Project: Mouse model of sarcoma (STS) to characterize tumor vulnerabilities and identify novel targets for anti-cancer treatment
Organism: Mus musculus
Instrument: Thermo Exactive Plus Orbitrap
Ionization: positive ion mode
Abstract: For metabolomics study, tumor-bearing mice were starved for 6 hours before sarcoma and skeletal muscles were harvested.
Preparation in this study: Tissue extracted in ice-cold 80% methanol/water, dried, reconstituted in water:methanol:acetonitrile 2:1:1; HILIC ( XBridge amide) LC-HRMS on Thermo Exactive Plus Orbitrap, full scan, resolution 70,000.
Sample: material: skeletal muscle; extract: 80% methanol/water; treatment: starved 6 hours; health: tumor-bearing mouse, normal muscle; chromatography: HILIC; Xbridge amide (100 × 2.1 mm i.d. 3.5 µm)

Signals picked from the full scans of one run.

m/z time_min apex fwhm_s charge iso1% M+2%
330.228 4.62 3.1e4 21 - - -
111.067 4.62 2.8e4 39 - - -
82.537 4.62 2.2e4 7 - - -
398.259 4.64 4.8e5 6 1 32 -
112.051 4.64 2.5e5 7 - - -
807.602 4.64 2.2e5 13 - - -
790.538 4.64 2.0e5 34 - - -
87.063 4.64 1.8e5 14 - - -
326.379 4.64 6.6e4 14 1 25 -
708.546 4.64 4.2e4 32 - - -
87.174 4.64 3.3e4 8 - - -
430.961 4.64 3.1e4 25 3 79 -
92.620 4.64 3.0e4 22 - - -
160.133 4.64 2.8e4 14 - - -
458.317 4.64 2.8e4 7 - - -
283.196 4.64 2.5e4 6 - - -
261.183 4.64 2.0e4 17 - - -
92.509 4.67 5.5e4 31 - - -
238.228 4.69 5.2e4 6 - - -
344.212 4.69 5.2e4 7 - - -
298.115 4.69 4.3e4 28 - - -
293.202 4.69 4.0e4 6 - - -
351.100 4.69 3.5e4 13 - - -
858.602 4.69 2.6e4 59 - - -
202.970 4.69 2.2e4 7 - - -
288.290 4.69 2.0e4 9 - - -
88.076 4.71 4.6e5 27 - - -
706.538 4.71 4.4e5 38 1 37 -
74.097 4.71 1.6e5 11 - - -
770.567 4.71 8.8e4 50 1 49 -
87.061 4.71 6.3e4 13 - - -
282.168 4.71 2.4e4 14 - - -
87.841 4.71 2.4e4 9 - - -
81.506 4.71 2.4e4 11 - - -
156.042 4.71 2.3e4 16 - - -
85.028 4.71 2.2e4 11 - - -
226.228 4.74 2.6e5 6 1 14 -
791.541 4.74 1.0e5 34 - - -
302.306 4.74 6.5e4 13 1 21 -
157.134 4.74 3.7e4 16 - - -
